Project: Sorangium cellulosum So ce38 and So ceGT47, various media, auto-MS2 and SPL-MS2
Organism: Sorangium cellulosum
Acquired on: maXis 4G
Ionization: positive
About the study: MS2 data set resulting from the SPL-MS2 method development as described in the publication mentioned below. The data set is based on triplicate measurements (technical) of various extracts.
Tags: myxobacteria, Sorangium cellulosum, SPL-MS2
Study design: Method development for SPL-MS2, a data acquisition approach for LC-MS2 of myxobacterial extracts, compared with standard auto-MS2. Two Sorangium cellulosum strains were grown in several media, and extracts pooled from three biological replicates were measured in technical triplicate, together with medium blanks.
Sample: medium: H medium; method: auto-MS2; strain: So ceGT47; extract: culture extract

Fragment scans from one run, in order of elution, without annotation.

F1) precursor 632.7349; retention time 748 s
250.1266: 100; 251.1293: 14; 278.1210: 22; 354.1881: 14; 442.2038: 12; 460.2147: 20; 578.3286: 23; 596.3398: 33
597.3431: 15; 614.3509: 33

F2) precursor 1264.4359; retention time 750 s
278.1184: 5; 460.2124: 6; 578.3303: 15; 579.3301: 7; 596.3385: 74; 597.3415: 30; 598.3442: 15; 614.3507: 100
615.3520: 51; 616.3518: 21

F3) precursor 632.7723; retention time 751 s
250.1259: 100; 251.1286: 18; 278.1203: 26; 354.1877: 16; 460.2147: 19; 578.3290: 22; 596.3385: 40; 597.3410: 16
614.3490: 36; 615.3525: 16

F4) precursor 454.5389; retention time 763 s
239.2367: 7; 257.2475: 6; 261.1107: 5; 282.2793: 5; 313.2732: 100; 314.2743: 21

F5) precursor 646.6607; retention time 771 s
250.1260: 100; 251.1289: 21; 278.1207: 19; 386.2146: 18; 456.2180: 16; 474.2297: 23; 592.3451: 22; 610.3551: 36
611.3573: 17; 628.3662: 25

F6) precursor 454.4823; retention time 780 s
216.0620: 5; 313.2736: 100; 314.2758: 30

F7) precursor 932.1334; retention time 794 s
193.1586: 44; 201.1637: 29; 213.1636: 24; 439.2838: 40; 457.2933: 28; 817.4863: 34; 895.5707: 47; 896.5752: 32
913.5831: 100; 914.5857: 63

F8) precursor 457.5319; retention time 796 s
171.1169: 70; 187.1484: 59; 197.1326: 64; 199.1496: 75; 209.1324: 65; 211.1490: 66; 213.1634: 73; 225.1641: 100
353.2102: 60; 439.2824: 85

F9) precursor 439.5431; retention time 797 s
171.1172: 72; 195.1167: 77; 199.1480: 66; 209.1325: 98; 211.1485: 65; 213.1638: 91; 223.1483: 88; 237.1639: 81
353.2099: 100; 421.2734: 83

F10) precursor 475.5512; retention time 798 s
185.1331: 49; 187.1488: 62; 199.1478: 52; 209.1322: 51; 211.1482: 69; 213.1640: 52; 225.1635: 52; 285.1486: 50
439.2827: 77; 457.2940: 100

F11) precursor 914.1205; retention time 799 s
193.1583: 55; 201.1635: 52; 241.1947: 53; 343.1899: 55; 353.2100: 53; 439.2832: 100; 457.2923: 57; 877.5582: 55
895.5717: 87; 896.5754: 70

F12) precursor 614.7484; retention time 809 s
250.1258: 100; 251.1292: 23; 268.1366: 21; 278.1211: 25; 442.2044: 27; 460.2138: 38; 461.2174: 14; 578.3285: 19
596.3391: 72; 597.3416: 34

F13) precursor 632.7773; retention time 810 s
250.1263: 100; 251.1288: 16; 268.1362: 25; 278.1208: 18; 442.2043: 25; 460.2148: 40; 461.2172: 14; 596.3397: 51
597.3421: 21; 614.3500: 25

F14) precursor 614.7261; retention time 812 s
250.1260: 100; 251.1292: 22; 268.1364: 22; 278.1205: 29; 442.2037: 29; 460.2131: 39; 461.2174: 15; 578.3288: 20
596.3390: 83; 597.3427: 28

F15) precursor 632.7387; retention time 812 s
250.1263: 100; 251.1292: 14; 268.1365: 23; 278.1207: 21; 442.2035: 22; 460.2148: 43; 578.3281: 14; 596.3399: 55
597.3423: 20; 614.3500: 27

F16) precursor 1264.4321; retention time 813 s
250.1259: 4; 460.2145: 6; 578.3279: 3; 596.3395: 44; 597.3419: 18; 598.3417: 5; 614.3506: 100; 615.3536: 38
616.3527: 11; 617.3532: 2

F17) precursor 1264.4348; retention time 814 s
460.2126: 5; 560.3163: 2; 578.3288: 3; 596.3392: 41; 597.3425: 15; 598.3430: 4; 614.3500: 100; 615.3530: 42
616.3539: 12; 632.3597: 6

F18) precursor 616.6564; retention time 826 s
250.1254: 100; 251.1287: 15; 354.1871: 11; 408.2001: 11; 426.2083: 47; 427.2122: 13; 444.2189: 40; 445.2191: 12
462.2293: 19; 598.3549: 15

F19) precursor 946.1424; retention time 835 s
193.1600: 28; 201.1641: 57; 205.0852: 27; 223.0962: 43; 241.1940: 27; 253.1934: 26; 455.2786: 30; 831.4678: 44
927.5618: 100; 928.5648: 47

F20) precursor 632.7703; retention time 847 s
250.1262: 100; 251.1288: 21; 278.1209: 35; 354.1880: 25; 372.1980: 18; 560.3175: 19; 578.3289: 48; 579.3308: 24
596.3392: 83; 597.3423: 32

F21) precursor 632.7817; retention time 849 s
250.1260: 100; 268.1363: 14; 278.1210: 25; 372.1993: 21; 460.2135: 20; 560.3176: 18; 578.3292: 49; 579.3300: 25
596.3393: 81; 597.3422: 31

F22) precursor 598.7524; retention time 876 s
250.1262: 86; 251.1291: 27; 268.1360: 28; 278.1198: 21; 426.2075: 35; 444.2193: 100; 445.2231: 33; 562.3303: 15
580.3431: 50; 581.3463: 28

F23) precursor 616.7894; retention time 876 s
250.1260: 79; 266.1205: 12; 268.1363: 25; 278.1211: 12; 426.2090: 31; 444.2198: 100; 445.2228: 25; 580.3448: 18
598.3557: 51; 599.3589: 19

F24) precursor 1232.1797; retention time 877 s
444.2194: 19; 445.2216: 6; 462.2309: 4; 562.3307: 3; 580.3430: 17; 581.3470: 8; 598.3549: 100; 599.3572: 33
600.3572: 11; 601.3586: 3

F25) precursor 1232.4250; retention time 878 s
444.2197: 16; 445.2228: 5; 462.2285: 3; 580.3439: 13; 581.3491: 7; 598.3546: 100; 599.3569: 42; 600.3601: 11
601.3552: 3; 616.3645: 8

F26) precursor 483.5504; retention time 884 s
275.1265: 4; 290.1449: 5; 313.2732: 8; 325.2120: 6; 387.2133: 100; 388.2155: 24; 389.2231: 4; 421.3069: 6

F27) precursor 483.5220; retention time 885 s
290.1476: 5; 313.2721: 7; 325.2111: 6; 347.2189: 5; 387.2135: 100; 388.2167: 28; 422.3065: 5; 443.3151: 13
461.3290: 13; 478.3442: 5

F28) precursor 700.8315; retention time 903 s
306.2804: 7; 395.2534: 5; 459.3090: 6; 554.4938: 6; 558.5221: 10; 559.5079: 100; 560.5115: 51; 561.5107: 16
636.4969: 7

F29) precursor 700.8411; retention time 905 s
261.2581: 3; 279.2697: 9; 306.2777: 12; 395.2497: 3; 533.4870: 5; 559.5073: 100; 560.5109: 41; 561.5135: 11

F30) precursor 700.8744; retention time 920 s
279.2705: 6; 306.2786: 5; 445.3309: 5; 463.3388: 15; 533.4922: 5; 558.5221: 5; 559.5063: 100; 560.5118: 55
561.5134: 8

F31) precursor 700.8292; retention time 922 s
237.2253: 4; 261.2552: 4; 279.2684: 10; 306.2797: 9; 307.2819: 4; 533.4946: 5; 558.5216: 5; 559.5081: 100
560.5104: 39; 561.5144: 15

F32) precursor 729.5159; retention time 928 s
285.2585: 26; 364.3206: 24; 559.5056: 40; 568.5083: 23; 570.5212: 37; 586.5163: 47; 587.5218: 34; 588.5329: 100
589.5357: 52; 590.5446: 20

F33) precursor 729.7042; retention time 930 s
285.2576: 19; 364.3200: 22; 559.5048: 51; 568.5082: 19; 570.5227: 35; 586.5176: 35; 587.5209: 20; 588.5329: 100
589.5358: 34; 590.5468: 17

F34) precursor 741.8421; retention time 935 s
187.1125: 15; 201.1644: 21; 205.1225: 25; 217.1227: 100; 218.1250: 19; 239.1427: 15; 247.1675: 25; 257.1534: 55
275.1638: 32; 353.2472: 53

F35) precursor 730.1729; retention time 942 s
285.2579: 29; 302.2841: 16; 364.3206: 24; 559.5077: 33; 570.5212: 47; 571.5264: 17; 586.5174: 22; 587.5203: 16
588.5327: 100; 589.5357: 52

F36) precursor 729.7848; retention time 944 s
285.2572: 25; 364.3198: 18; 559.5070: 25; 568.5082: 13; 570.5230: 33; 571.5253: 13; 586.5171: 27; 588.5330: 100
589.5370: 37; 590.5419: 17

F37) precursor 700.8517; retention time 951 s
279.2684: 6; 306.2785: 12; 395.2544: 8; 438.2965: 3; 533.4914: 7; 540.5151: 3; 558.5234: 3; 559.5070: 100
560.5106: 38; 561.5085: 10

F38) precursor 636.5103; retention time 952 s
268.2628: 7; 269.2830: 21; 270.2862: 7; 285.2777: 7; 369.2408: 9; 383.2538: 11; 495.4745: 100; 496.4786: 37
497.4858: 10; 593.4872: 10

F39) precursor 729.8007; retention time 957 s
285.2566: 19; 302.2841: 12; 364.3201: 13; 559.5074: 25; 570.5226: 41; 571.5249: 13; 586.5167: 14; 588.5331: 100
589.5368: 39; 590.5433: 12

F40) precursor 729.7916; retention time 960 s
285.2569: 23; 302.2828: 14; 364.3207: 17; 559.5058: 23; 570.5224: 45; 571.5248: 17; 586.5197: 12; 588.5330: 100
589.5349: 40; 590.5410: 12

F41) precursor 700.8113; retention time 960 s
279.2682: 9; 306.2800: 8; 533.4884: 5; 540.5114: 5; 559.5062: 100; 560.5100: 48; 561.5168: 12; 573.5041: 5
588.5346: 6; 589.5314: 5

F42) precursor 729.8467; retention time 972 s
285.2578: 21; 302.2840: 11; 304.2981: 10; 364.3199: 21; 559.5073: 16; 570.5231: 33; 571.5251: 15; 586.5192: 14
588.5336: 100; 589.5370: 37

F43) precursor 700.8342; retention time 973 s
179.1779: 4; 279.2683: 10; 306.2798: 17; 533.4918: 12; 558.5221: 4; 559.5074: 100; 560.5112: 44; 561.5135: 7

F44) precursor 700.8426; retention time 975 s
173.0187: 6; 279.2685: 6; 306.2788: 11; 307.2827: 4; 533.4894: 8; 559.5070: 100; 560.5099: 44; 561.5159: 12
570.5213: 5; 588.5261: 10

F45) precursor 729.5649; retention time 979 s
285.2570: 18; 364.3205: 14; 559.5072: 17; 560.5102: 9; 570.5226: 36; 571.5253: 15; 586.5162: 21; 588.5328: 100
589.5367: 40; 590.5436: 14

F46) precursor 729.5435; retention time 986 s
285.2580: 23; 302.2838: 13; 362.3050: 13; 364.3203: 19; 559.5056: 19; 570.5223: 54; 571.5269: 15; 586.5176: 19
588.5333: 100; 589.5366: 50

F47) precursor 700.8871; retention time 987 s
279.2662: 8; 306.2781: 10; 321.2771: 6; 395.2599: 6; 533.4919: 7; 542.5243: 5; 559.5074: 100; 560.5093: 46
561.5128: 13; 589.5366: 4

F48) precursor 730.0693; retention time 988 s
285.2572: 21; 302.2830: 13; 364.3208: 12; 559.5071: 19; 570.5229: 42; 571.5263: 15; 586.5166: 12; 588.5334: 100
589.5378: 42; 590.5432: 14

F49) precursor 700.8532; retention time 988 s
173.0198: 4; 263.2352: 8; 304.2989: 4; 306.2796: 13; 438.2947: 5; 533.4912: 8; 559.5070: 100; 560.5103: 47
561.5099: 21; 588.5295: 11

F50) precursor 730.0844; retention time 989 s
285.2581: 16; 302.2845: 16; 304.2982: 13; 364.3184: 12; 559.5063: 16; 570.5230: 38; 571.5248: 13; 586.5170: 12
588.5336: 100; 589.5375: 42

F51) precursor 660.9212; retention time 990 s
261.2574: 12; 263.2744: 12; 279.2683: 40; 281.2809: 14; 395.2544: 31; 519.5092: 11; 521.4926: 14; 617.4882: 100
618.4926: 49; 619.4938: 11

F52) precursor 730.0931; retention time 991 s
285.2570: 15; 302.2845: 14; 364.3197: 11; 559.5054: 23; 570.5223: 41; 571.5254: 19; 586.5168: 11; 588.5326: 100
589.5364: 47; 590.5426: 13

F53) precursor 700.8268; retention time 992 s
261.2565: 5; 279.2669: 7; 306.2762: 12; 533.4937: 8; 558.5203: 5; 559.5069: 100; 560.5097: 40; 561.5108: 6
570.5179: 5; 588.5302: 9

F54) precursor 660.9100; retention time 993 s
173.0207: 8; 261.2569: 14; 263.2736: 9; 279.2673: 36; 281.2852: 12; 297.2791: 9; 395.2545: 35; 521.4885: 16
617.4885: 100; 618.4930: 38

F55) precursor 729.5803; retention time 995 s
285.2580: 14; 362.3047: 14; 364.3195: 12; 559.5073: 21; 570.5227: 42; 571.5281: 17; 586.5187: 18; 588.5333: 100
589.5371: 40; 590.5422: 15

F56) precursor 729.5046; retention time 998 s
285.2582: 17; 302.2828: 10; 304.2987: 10; 364.3199: 17; 559.5063: 15; 570.5226: 37; 571.5261: 15; 586.5172: 14
588.5342: 100; 589.5366: 35

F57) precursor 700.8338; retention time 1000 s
279.2692: 6; 306.2792: 8; 533.4919: 6; 559.5065: 100; 560.5101: 42; 561.5132: 14; 634.5145: 9; 660.5314: 36
661.5334: 12; 662.5350: 4

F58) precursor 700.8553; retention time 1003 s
263.2365: 4; 279.2686: 9; 306.2794: 9; 395.2502: 5; 533.4912: 7; 559.5071: 100; 560.5103: 39; 561.5106: 11

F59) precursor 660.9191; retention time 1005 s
173.0202: 11; 261.2574: 16; 279.2682: 58; 281.2831: 11; 297.2770: 16; 395.2555: 40; 521.4915: 30; 617.4876: 100
618.4916: 43; 619.4945: 13

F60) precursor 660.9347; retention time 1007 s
173.0205: 9; 261.2572: 13; 279.2684: 48; 280.2700: 11; 395.2552: 24; 396.2572: 10; 521.4911: 16; 617.4880: 100
618.4908: 41; 619.4938: 11
